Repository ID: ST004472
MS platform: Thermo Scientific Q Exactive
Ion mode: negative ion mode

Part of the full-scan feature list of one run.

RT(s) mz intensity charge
167 417.597 7.0e5 1
167 390.543 4.5e5 -
167 361.259 7.0e6 1
167 76.970 4.7e5 -
168 389.046 2.4e6 1
168 413.197 8.2e5 1
168 227.201 7.3e5 1
168 449.173 6.3e5 1
168 315.058 5.2e5 -
168 473.217 8.4e6 1
170 158.061 1.3e6 1
170 143.107 8.6e5 1
170 202.051 5.3e5 1
170 101.024 1.9e6 1
171 169.098 6.1e5 -
172 190.051 5.6e5 1
172 174.056 4.7e5 1
174 135.045 6.0e5 1
174 165.041 5.8e6 1
174 149.009 7.3e5 1
174 166.040 6.1e5 -
175 225.062 3.5e6 1
177 144.045 2.6e6 1
178 121.029 3.7e6 1
179 146.025 5.8e5 1
185 101.061 6.1e5 1
186 174.056 1.2e6 1
189 73.029 1.5e6 1
189 159.056 6.2e5 1
192 235.953 5.1e5 -
193 172.958 1.1e6 -
193 154.947 5.5e5 -
195 141.017 8.7e5 1
196 179.038 4.8e5 -
198 114.936 6.4e5 -
198 85.999 2.4e6 -
199 142.917 4.6e5 -
201 254.882 5.4e5 -
201 140.919 4.3e5 -
202 252.884 5.2e5 -
203 163.040 6.0e5 -
205 75.008 6.8e5 1
207 157.997 5.6e5 -
208 157.997 6.2e5 -
210 155.061 7.6e5 -
210 158.124 6.9e5 -
216 144.045 1.3e7 1
216 129.056 3.9e6 1
217 158.061 6.2e7 1
217 130.066 1.5e6 1
219 283.264 3.0e6 1
219 158.124 8.0e5 -
220 158.125 6.3e5 -
222 164.035 4.7e5 1
222 158.124 5.4e5 -
228 255.233 8.5e6 1
229 293.176 3.6e6 1
235 213.051 1.2e6 1
242 227.201 8.7e5 -
247 162.056 5.6e5 1
250 199.170 1.3e6 1
250 186.103 6.9e5 -
251 160.040 1.1e6 1
251 167.061 5.9e5 1
253 163.076 4.3e5 -
255 101.024 6.5e6 1
255 169.098 2.3e6 1
255 142.087 1.7e6 1
255 171.139 1.2e6 1
255 166.051 7.1e5 -
255 333.091 5.8e5 1
257 190.051 9.5e6 1
257 174.056 7.7e6 1
257 157.123 7.4e6 1
257 121.029 6.5e6 1
257 218.046 4.0e6 1
257 130.066 2.4e6 1
257 143.108 2.2e6 1
257 135.045 2.1e6 1
257 146.061 1.8e6 1
257 87.009 1.6e6 1
257 171.056 1.2e6 1
257 136.040 8.4e5 1
257 217.062 7.5e5 1
257 83.025 5.9e5 -
257 254.022 5.3e5 -
257 229.044 4.8e5 -
257 115.040 4.6e5 -
257 149.061 4.4e5 -
258 172.040 2.2e6 1
258 129.092 9.5e5 1
258 116.050 8.6e5 1
258 188.035 6.6e5 -
258 235.181 5.3e5 -
260 241.073 6.6e6 1
260 182.046 1.9e6 1
260 152.035 1.8e6 1
260 115.076 1.7e6 1
260 219.077 1.4e6 1
260 145.041 1.2e6 1
260 101.061 1.0e6 -
260 164.035 8.0e5 -
260 265.075 6.2e5 1
260 247.120 5.5e5 1
261 95.025 7.8e6 1
261 87.045 4.6e5 -
263 114.936 5.2e5 -
269 135.045 5.4e5 -
273 172.958 6.2e5 -
276 94.980 5.9e6 -
276 121.040 3.1e6 1
276 119.017 2.1e6 1
276 76.970 7.2e5 -
279 216.078 5.3e5 -
285 172.088 5.0e5 -
286 155.002 1.6e6 -
286 73.029 8.4e5 -
303 135.045 6.4e5 -
312 135.045 6.9e5 -
312 141.017 5.5e5 1
312 179.038 5.0e5 -
313 148.040 6.1e5 -
316 208.934 5.7e5 -
317 158.046 9.2e5 1
319 345.087 5.6e5 -
326 134.895 4.6e5 -
398 151.059 4.6e5 -
400 293.176 2.7e6 1
400 329.153 7.2e5 1
402 204.043 4.3e6 1
403 168.066 1.9e7 1
403 150.056 5.6e6 -
403 166.051 1.4e6 -
403 138.056 9.5e5 1
403 122.061 6.0e5 1
412 243.082 5.0e5 -
413 118.041 8.7e5 -
413 136.052 8.4e5 -
415 90.019 5.7e5 -
416 154.062 5.1e5 -
422 183.060 1.0e6 -
430 123.902 1.9e6 -
430 192.067 8.6e5 1
430 125.900 8.1e5 -
430 345.088 5.8e5 -
430 125.899 5.2e5 -
432 132.868 8.1e5 -
432 134.865 4.9e5 -
433 201.055 7.5e5 1
438 172.098 5.2e5 1
439 250.976 1.1e6 -
443 461.991 5.5e5 -
446 355.985 1.5e6 -
446 106.923 1.0e6 -
447 498.991 6.0e5 1
449 407.989 6.9e5 -
449 382.486 6.5e5 -
449 463.988 6.1e5 -
449 498.325 5.4e5 -
449 515.992 4.9e5 1
449 489.491 4.5e5 -
450 330.481 1.6e6 -
450 299.986 8.8e5 -
450 358.980 6.5e5 -
452 248.979 1.8e6 -
452 246.982 1.0e6 -
452 694.667 5.1e5 1
453 140.976 9.6e6 -
453 142.973 9.3e6 -
453 195.976 8.1e6 -
453 70.946 6.8e6 -
453 87.973 5.7e6 -
453 72.943 5.0e6 -
453 197.973 3.9e6 -
453 89.970 3.8e6 -
453 144.970 3.1e6 -
453 301.983 1.9e6 -
453 329.483 1.9e6 -
453 123.949 1.8e6 -
453 328.484 1.8e6 -
453 125.946 1.7e6 -
453 356.983 1.7e6 -
453 354.986 1.5e6 -
453 462.990 1.2e6 -
453 331.480 1.0e6 -
453 74.940 9.4e5 -
453 357.982 8.9e5 -
453 199.970 8.6e5 -
453 464.986 8.4e5 1
453 460.993 6.7e5 -
453 383.485 6.1e5 -
453 381.488 4.8e5 -
453 490.490 4.6e5 -
453 497.659 4.6e5 -
455 193.979 6.2e6 -
455 303.980 1.6e6 -
455 108.920 1.1e6 -
455 409.986 1.0e6 1
455 327.486 8.2e5 -
455 305.977 6.4e5 -
455 353.988 6.0e5 -
455 695.333 5.7e5 -
455 499.656 5.6e5 -
455 127.943 5.6e5 -
455 408.988 4.9e5 -
455 436.488 4.5e5 -
455 500.322 4.3e5 -
456 91.967 6.6e5 -
459 101.024 2.5e6 1
460 103.040 1.3e6 1
462 73.029 1.2e6 -
463 92.928 1.6e6 -
463 94.925 1.1e6 -
463 208.934 6.6e5 -
463 218.093 4.8e5 1
466 279.039 4.1e6 1
466 114.936 1.5e6 -
466 190.037 8.3e5 1
466 243.062 7.8e5 1
466 116.934 6.6e5 -
466 150.056 4.5e5 1
468 219.037 1.3e7 -
468 221.034 4.3e6 -
468 234.048 2.8e6 -
468 183.060 1.5e6 -
468 118.041 1.4e6 -
468 136.051 1.2e6 -
468 218.034 1.0e6 -
468 236.045 9.1e5 1
468 205.050 8.1e5 -
468 154.062 7.1e5 -
468 74.024 4.7e5 1
469 90.019 8.5e5 -
469 182.930 7.0e5 1
469 243.081 6.9e5 -
469 115.040 6.4e5 1
469 101.061 4.7e5 -
470 126.905 2.0e6 -
472 92.034 6.3e5 -
473 209.949 8.2e5 1
475 168.066 1.5e6 1
475 167.836 5.1e5 -
478 142.051 1.7e6 1
478 98.061 6.4e5 1
482 155.002 2.2e6 1
482 157.123 6.0e5 -
485 246.056 8.4e5 -
491 157.036 7.2e5 1
501 205.098 1.6e6 1
507 125.900 8.7e5 -
522 134.894 2.6e6 -
523 126.905 1.3e6 -
523 136.891 8.5e5 -
523 92.034 6.5e5 -
524 89.024 9.4e6 1
526 171.114 3.0e6 1
527 103.040 2.0e7 1
527 144.103 5.2e5 1
530 119.947 5.7e5 -
542 171.114 1.7e6 1
548 203.082 2.1e7 1
548 261.041 6.2e5 1
549 116.050 6.7e5 -
550 126.905 1.7e6 -
550 116.928 7.3e5 -
552 164.071 2.1e8 1
552 147.045 8.3e6 1
552 246.075 1.6e6 1
552 351.132 8.3e5 1
552 165.069 7.5e5 1
552 260.059 7.4e5 1
552 329.151 6.1e5 1
552 205.050 4.7e5 -
553 222.030 7.2e5 1
555 114.936 1.1e6 -
555 127.897 4.9e5 -
556 132.868 5.2e5 -
559 164.139 2.0e6 1
562 164.005 1.2e6 1
566 218.205 7.0e5 -
566 322.077 6.0e5 -
567 281.099 7.4e6 1
567 437.214 5.5e6 1
567 254.080 4.5e6 1
567 88.040 5.7e5 -
567 276.062 5.1e5 1
567 303.081 4.7e5 1
569 157.123 5.0e5 -
570 218.206 9.5e5 -
577 218.001 9.1e5 1
579 130.040 6.2e6 1
579 116.928 5.4e5 -
580 218.103 8.9e7 1
580 146.082 1.1e6 -
581 130.087 4.8e8 1
581 283.164 1.7e6 1
581 261.182 1.3e6 1
581 226.075 1.3e6 1
581 357.109 6.0e5 1
583 212.090 2.7e6 1
583 94.980 1.8e6 -
583 131.084 1.6e6 1
583 218.205 7.5e5 1
584 190.037 4.9e6 -
584 130.040 4.4e6 -
585 293.176 1.7e6 1
585 255.233 5.7e5 -
588 130.134 3.7e6 -
591 119.947 5.7e5 -
591 253.033 5.0e5 -
594 114.936 5.7e5 -
600 160.061 1.2e6 1
600 157.098 5.2e5 1
602 126.905 1.6e6 -
607 121.029 2.6e6 1
607 126.905 1.7e6 -
607 83.025 6.4e5 -
608 179.038 9.2e5 1
608 116.035 6.2e5 -
610 300.168 4.6e5 1
611 130.040 6.0e6 1
611 130.135 3.8e6 1
612 169.098 2.2e6 1
612 283.164 1.8e6 1
612 132.867 1.1e6 -
612 134.866 4.8e5 -
612 359.150 4.6e5 -
614 119.017 2.2e6 -
615 130.087 5.3e8 1
615 268.122 4.0e6 1
615 123.902 3.3e6 1
615 226.075 2.9e6 1
615 212.090 2.8e6 1
615 261.182 2.1e6 1
615 131.084 1.8e6 1
615 250.111 1.6e6 1
615 288.076 9.0e5 1
615 134.865 7.1e5 -
616 114.936 7.5e5 -
616 272.099 4.8e5 1
618 130.039 5.7e6 1
618 131.138 4.3e5 -
621 119.947 6.2e5 -
622 130.040 3.3e6 1
626 130.040 2.4e6 1
633 148.044 1.9e7 1
633 149.047 1.1e6 1
635 230.047 5.1e5 1
646 126.905 1.1e6 -
680 180.066 2.6e7 1
680 146.966 4.3e6 -
680 262.070 9.4e5 -
680 383.122 6.3e5 1
680 265.044 5.2e5 1
689 141.017 9.8e6 1
690 217.003 7.4e6 1
690 201.025 2.9e6 1
690 156.991 4.8e5 -
693 128.035 1.5e6 1
693 174.992 8.7e5 1
696 298.160 6.7e6 1
696 196.061 4.7e6 1
696 361.156 1.7e6 1
696 174.104 6.7e5 -
696 144.030 5.7e5 1
696 259.057 5.3e5 1
696 297.157 4.8e5 -
697 199.969 5.4e6 1
697 124.007 2.5e6 -
699 357.109 2.2e6 1
700 400.112 1.5e6 1
700 117.068 8.8e5 -
701 116.071 2.6e8 1
701 125.900 1.2e6 -
703 293.176 2.0e6 1
703 94.980 1.7e6 -
703 134.894 1.6e6 -
703 316.116 1.6e6 1
703 198.075 1.4e6 1
703 125.899 8.5e5 -
703 114.936 8.2e5 1
703 212.059 5.7e5 -
703 255.132 4.7e5 1
703 127.897 4.7e5 -
704 116.111 3.4e6 1
704 136.891 4.7e5 -
706 116.032 3.0e6 -
711 194.906 5.9e5 -
713 235.953 5.7e5 -
713 172.958 4.4e5 -
717 83.025 7.7e5 -
717 116.111 5.5e5 -
726 284.144 9.3e5 1
730 248.072 1.9e7 1
730 184.995 1.8e6 -
730 247.068 1.5e6 -
730 116.928 1.0e6 -
731 221.157 6.3e5 -
733 222.046 1.6e6 -
733 302.155 1.3e6 1
